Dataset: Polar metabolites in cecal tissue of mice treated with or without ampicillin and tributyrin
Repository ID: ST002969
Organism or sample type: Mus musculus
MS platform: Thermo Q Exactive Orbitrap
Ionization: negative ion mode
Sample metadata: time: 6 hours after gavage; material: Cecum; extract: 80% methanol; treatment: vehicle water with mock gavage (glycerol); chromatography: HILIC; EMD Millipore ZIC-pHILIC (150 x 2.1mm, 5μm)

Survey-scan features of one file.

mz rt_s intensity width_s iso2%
329.249 129 1.8e6 10 -
331.264 129 1.3e6 12 -
329.270 129 1.1e6 14 -
307.264 129 1.1e6 14 -
116.929 129 1.1e6 9 -
311.296 129 1.0e6 12 -
399.275 129 7.4e5 12 -
747.518 129 4.1e7 12 -
551.269 129 8.0e6 10 -
641.573 129 7.2e6 10 10
639.557 129 5.8e6 9 -
723.594 129 3.3e6 18 15
537.290 129 3.1e6 12 -
637.542 129 2.8e6 10 -
715.610 129 2.1e6 10 -
551.303 129 2.0e6 12 -
565.284 129 1.8e6 10 -
633.511 129 1.5e6 9 -
658.516 129 1.2e6 12 -
657.507 129 1.1e6 9 -
461.268 129 1.1e6 10 -
565.249 129 9.7e5 10 -
654.486 129 9.1e5 10 -
719.488 129 8.7e5 14 -
733.503 129 8.6e5 12 -
450.232 129 8.5e5 10 -
477.343 129 7.9e5 12 -
447.333 129 7.2e5 14 -
605.406 129 7.1e5 9 -
519.279 129 7.0e5 16 -
678.484 129 6.8e5 9 -
635.526 129 6.7e5 10 -
461.364 129 5.8e5 12 -
281.249 131 4.0e7 14 -
301.217 131 2.0e6 10 -
271.228 131 1.7e6 10 -
61.988 131 1.5e6 10 -
365.246 131 8.7e5 9 -
393.278 131 7.6e5 10 35
128.010 131 7.3e5 9 -
267.233 131 6.5e5 14 -
613.541 131 1.8e7 10 9
611.526 131 8.2e6 10 -
695.565 131 6.9e6 9 11
459.203 131 5.4e6 12 5
609.510 131 4.1e6 12 -
687.579 131 4.0e6 12 10
659.547 131 3.5e6 10 27
449.313 131 1.6e6 14 -
694.568 131 1.6e6 9 -
666.536 131 1.5e6 10 -
656.501 131 1.5e6 9 -
870.587 131 1.4e6 18 21
868.571 131 1.1e6 18 -
798.541 131 1.1e6 10 -
866.555 131 1.0e6 21 -
796.523 131 7.5e5 12 -
480.243 131 7.2e5 10 -
448.217 131 6.5e5 10 -
559.473 131 6.3e5 10 -
475.343 131 5.7e5 10 -
557.458 131 5.7e5 9 -
522.321 131 5.7e5 10 -
255.233 133 1.3e8 14 2
375.275 133 5.3e7 16 3
279.233 133 3.2e7 12 -
239.060 133 4.4e6 14 -
277.217 133 2.3e6 12 -
301.238 133 1.5e6 14 -
269.249 133 1.4e6 16 -
223.028 133 1.1e6 16 -
347.244 133 7.6e5 16 -
237.124 133 5.9e5 14 -
240.059 133 5.9e5 14 -
748.527 133 6.5e7 10 -
746.513 133 5.3e7 10 -
772.529 133 2.1e7 10 -
585.510 133 1.4e7 10 9
774.543 133 1.3e7 10 -
764.523 133 1.1e7 10 -
770.513 133 7.8e6 10 -
790.538 133 6.4e6 12 -
788.523 133 6.4e6 10 -
667.533 133 5.5e6 10 12
744.499 133 4.6e6 10 -
508.304 133 3.4e6 9 -
528.273 133 3.2e6 10 -
506.289 133 2.3e6 10 -
734.512 133 2.0e6 12 -
630.486 133 1.6e6 10 13
718.482 133 1.3e6 10 -
760.528 133 1.1e6 10 -
583.495 133 1.0e6 12 -
732.497 133 9.9e5 10 -
794.570 133 8.5e5 12 -
503.301 133 7.6e5 12 -
838.596 133 7.3e5 16 29
504.274 133 7.0e5 9 -
544.341 133 6.7e5 10 -
554.289 133 6.6e5 25 -
560.335 133 5.8e5 12 -
253.217 134 6.1e6 14 -
722.513 135 4.3e7 10 21
720.498 135 1.5e7 10 -
762.508 135 1.1e7 10 -
766.539 135 1.1e7 10 17
738.508 135 5.4e6 12 -
854.592 135 4.3e6 19 22
726.545 135 3.5e6 10 16
740.524 135 3.5e6 12 -
742.540 135 3.3e6 14 -
852.576 135 3.2e6 19 -
850.561 135 2.9e6 19 -
842.555 135 2.5e6 26 -
698.514 135 2.5e6 12 -
700.529 135 2.4e6 12 -
447.134 135 2.3e6 12 -
736.492 135 1.8e6 12 -
786.509 135 1.7e6 10 -
694.482 135 1.6e6 10 -
846.587 135 1.4e6 30 -
708.498 135 1.4e6 10 23
760.493 135 9.6e5 10 -
810.566 135 8.8e5 19 -
480.273 135 8.5e5 12 -
469.332 135 8.3e5 12 -
696.497 135 7.2e5 11 -
706.483 135 6.6e5 10 -
836.581 135 6.3e5 18 -
692.466 135 6.0e5 11 -
493.354 135 5.8e5 16 -
824.545 136 1.7e6 21 -
714.509 136 1.6e6 12 -
567.300 136 8.3e5 23 -
557.479 136 7.7e5 11 -
716.524 136 7.4e5 14 -
782.534 136 6.0e5 12 -
227.202 138 5.0e6 12 -
293.212 138 1.8e6 16 -
241.217 138 1.4e6 14 -
73.010 138 7.7e5 12 -
826.561 138 9.2e6 19 -
828.576 138 6.5e6 21 -
830.592 138 4.8e6 21 -
844.571 138 1.6e6 28 -
788.581 138 6.4e5 21 -
297.243 140 3.2e6 19 -
299.259 140 2.6e6 12 -
269.212 140 9.8e5 21 -
802.561 140 1.6e7 21 -
804.576 140 1.0e7 23 11
820.570 140 2.5e6 34 -
555.273 140 2.0e6 14 -
825.548 140 9.2e5 19 -
812.581 140 7.1e5 19 -
798.528 140 6.1e5 12 -
511.305 140 5.9e5 14 -
295.228 141 1.0e7 12 -
293.176 141 6.6e5 11 -
193.090 141 6.1e5 11 -
818.556 142 4.1e6 30 -
509.289 142 1.1e6 12 -
832.605 142 9.6e5 25 -
455.353 142 8.5e5 18 -
531.273 142 6.6e5 14 -
199.170 143 1.6e6 11 -
800.545 144 2.0e6 21 -
777.548 144 1.0e6 18 -
507.273 144 9.7e5 12 -
816.540 144 6.3e5 27 -
483.273 145 1.5e6 14 -
821.574 145 1.2e6 32 -
311.223 147 4.9e6 14 2
553.284 147 1.2e6 27 -
838.559 147 8.3e5 21 21
297.113 149 9.5e5 14 -
834.528 149 5.7e6 20 -
857.519 149 5.4e6 16 -
859.533 149 2.6e6 16 -
453.301 149 2.4e6 18 -
855.503 149 1.4e6 16 -
171.139 150 3.8e6 14 -
256.101 150 7.7e5 9 4
810.530 151 3.2e6 21 27
861.549 151 1.5e6 18 -
451.285 151 7.3e5 14 -
106.041 152 6.6e6 18 -
833.519 152 3.5e6 18 -
786.530 154 1.6e6 21 -
788.546 156 2.4e6 30 17
529.284 158 6.1e5 14 -
157.123 159 5.9e6 9 -
187.007 159 1.5e6 13 6
202.054 159 7.2e5 7 -
469.296 161 3.8e6 20 -
483.311 161 9.3e5 21 -
505.354 161 6.6e5 25 -
745.551 161 6.1e5 16 -
151.040 163 1.1e6 11 -
455.317 163 2.4e7 16 4
747.566 163 5.0e6 16 12
763.561 163 2.0e6 16 14
583.257 163 6.0e5 14 -
313.108 165 8.3e5 11 -
485.291 165 6.4e6 14 -
526.319 167 1.0e6 14 -
143.108 168 7.0e6 9 -
121.030 168 1.9e6 7 -
315.127 168 9.5e5 12 -
584.357 169 8.2e6 11 6
582.341 169 1.9e6 11 -
533.312 169 1.1e6 12 -
612.331 169 9.8e5 9 -
497.349 169 7.6e5 9 -
441.301 169 6.1e5 14 -
389.270 170 3.0e6 7 -
267.133 170 1.2e6 7 -
435.275 170 9.1e5 9 -
138.020 170 6.5e5 9 -
308.119 170 5.8e5 11 -
540.331 170 7.5e7 9 5
568.362 170 3.7e7 9 6
471.312 170 2.3e7 9 -
564.331 170 1.0e7 9 -
457.333 170 1.0e7 7 5
556.326 170 9.5e6 11 6
524.278 170 9.5e6 9 -
566.347 170 8.9e6 9 -
487.307 170 8.6e6 9 -
498.290 170 5.6e6 9 -
485.327 170 4.7e6 16 -
501.322 170 3.5e6 9 -
473.329 170 2.9e6 12 -
588.331 170 2.6e6 9 -
528.310 170 2.5e6 9 -
551.305 170 2.3e6 9 -
503.338 170 2.1e6 9 -
580.326 170 1.9e6 11 -
554.346 170 1.7e6 9 -
447.312 170 1.6e6 9 -
508.341 170 1.5e6 9 -
487.344 170 1.5e6 9 -
538.315 170 1.1e6 11 -
502.293 170 1.1e6 9 -
504.309 170 1.0e6 9 -
449.291 170 1.0e6 7 -
531.299 170 9.6e5 11 -
517.316 170 8.5e5 9 -
506.325 170 8.3e5 9 -
496.274 170 8.3e5 9 -
450.299 170 7.6e5 9 -
631.349 170 7.3e5 7 -
461.290 170 7.2e5 9 -
590.347 170 7.1e5 7 -
552.367 170 6.8e5 9 -
495.296 170 6.6e5 7 -
495.333 170 6.0e5 12 -
479.337 170 5.7e5 11 -
391.285 172 4.3e7 7 4
407.280 172 2.0e7 9 4
115.076 172 1.5e7 7 -
437.291 172 5.6e6 7 -
149.061 172 5.6e6 7 -
438.294 172 5.5e6 7 -
405.265 172 4.0e6 7 -
282.138 172 3.8e6 7 -
188.039 172 3.6e6 7 5
101.061 172 3.5e6 7 -
257.082 172 3.4e6 7 -
281.131 172 2.5e6 7 -
248.080 172 2.2e6 7 -
129.092 172 1.8e6 7 -
275.131 172 1.6e6 7 -
329.233 172 1.5e6 7 -
237.124 172 1.4e6 9 8
171.103 172 1.3e6 7 -
182.046 172 1.3e6 7 -
145.087 172 1.2e6 7 -
242.176 172 1.1e6 7 -
290.136 172 9.8e5 7 -
112.986 172 9.7e5 7 -
327.218 172 8.3e5 9 -
323.125 172 7.2e5 7 -
257.139 172 6.9e5 7 -
157.087 172 6.7e5 7 -
162.056 172 6.6e5 5 -
271.061 172 6.5e5 7 -
343.213 172 6.5e5 7 -
453.286 172 1.7e8 7 5
514.284 172 6.9e7 7 4
500.278 172 2.7e7 9 -
799.573 172 1.7e7 7 14
599.320 172 1.6e7 7 7
451.270 172 1.4e7 7 -
593.335 172 1.4e7 7 6
480.310 172 1.3e7 7 5
478.294 172 1.3e7 7 -
591.319 172 1.2e7 7 -
815.568 172 1.1e7 7 14
452.278 172 9.9e6 7 -
783.578 172 8.9e6 7 14
571.289 172 8.2e6 7 4
524.299 172 6.0e6 9 51
619.289 172 5.9e6 7 -
464.315 172 5.8e6 9 -
565.284 172 5.2e6 7 -
483.116 172 5.1e6 9 4
462.299 172 5.0e6 7 -
476.278 172 4.8e6 7 -
498.263 172 4.0e6 7 -
512.268 172 3.5e6 9 -
597.305 172 3.3e6 7 -
595.289 172 2.7e6 7 -
563.268 172 2.7e6 7 -
797.558 172 2.5e6 7 -
813.552 172 2.3e6 7 -
522.284 172 2.3e6 9 -
449.327 172 2.1e6 9 -
551.269 172 2.0e6 7 -
589.304 172 1.9e6 9 -
499.307 172 1.9e6 11 -
567.300 172 1.8e6 7 -
552.310 172 1.8e6 9 -
535.274 172 1.5e6 9 -
530.279 172 1.5e6 5 -
537.289 172 1.3e6 7 -
503.302 172 1.3e6 9 -
482.120 172 1.2e6 9 -
621.304 172 1.1e6 7 -
489.324 172 1.1e6 9 -
460.283 172 1.1e6 7 -
517.281 172 1.0e6 7 -
471.243 172 1.0e6 5 -
581.279 172 8.9e5 7 -
553.306 172 8.5e5 7 -
781.563 172 8.3e5 7 -
450.263 172 7.8e5 7 -
526.351 172 7.5e5 9 -
572.339 172 6.8e5 5 -
494.325 172 6.5e5 11 -
872.602 172 6.1e5 5 -
544.308 174 8.7e5 7 -
466.330 174 8.4e5 9 -
554.326 174 8.3e5 7 -
690.328 174 8.3e5 7 -
89.025 188 6.0e5 190 -
75.009 197 1.3e7 43 1
187.007 201 7.6e6 15 4
818.556 203 7.1e5 109 -
203.002 208 7.5e5 16 6
106.041 232 1.5e7 13 1
107.036 232 2.0e6 36 -
82.041 232 9.6e5 77 -
98.949 232 9.3e5 11 -
145.052 232 8.1e5 13 -
132.057 232 7.9e5 36 7
91.030 232 6.2e5 13 -
172.991 237 2.6e7 13 5
112.986 237 2.4e6 11 -
569.006 237 1.3e6 16 103
321.044 243 7.9e5 22 5
469.296 243 8.4e5 49 -
455.317 248 4.4e6 40 4
337.039 250 5.3e6 35 4
257.082 250 1.6e6 38 -
857.519 250 1.8e6 36 -
859.533 250 8.9e5 36 -
65.014 255 8.5e5 11 -
833.519 256 1.3e6 36 -
584.053 256 1.3e6 16 100
861.549 256 6.0e5 40 -
188.039 257 5.9e6 13 5
182.046 257 2.3e6 13 -
114.936 257 7.3e5 15 -
835.533 257 1.3e6 42 -
188.986 259 7.7e6 13 4
834.528 261 2.0e6 42 -
836.541 261 7.5e5 42 -
485.291 263 1.7e6 47 -
118.904 264 6.3e5 11 -
116.907 264 6.0e5 13 -
91.030 270 5.9e5 31 -
180.034 274 6.2e5 11 -
106.041 277 2.4e7 7 1
83.025 277 4.3e6 25 -
107.036 277 3.3e6 7 -
110.036 277 1.5e6 7 3
109.041 277 1.5e6 15 4
145.052 277 1.3e6 7 -
82.041 277 1.2e6 22 -
173.987 277 1.2e6 11 5
132.057 277 1.2e6 7 -
92.026 277 1.1e6 7 -
91.030 277 9.7e5 5 -
121.052 277 9.0e5 7 -
133.052 277 8.4e5 7 -
120.057 277 8.3e5 7 -
65.014 277 7.2e5 16 -
131.036 277 6.6e5 7 -
130.041 277 5.9e5 7 -
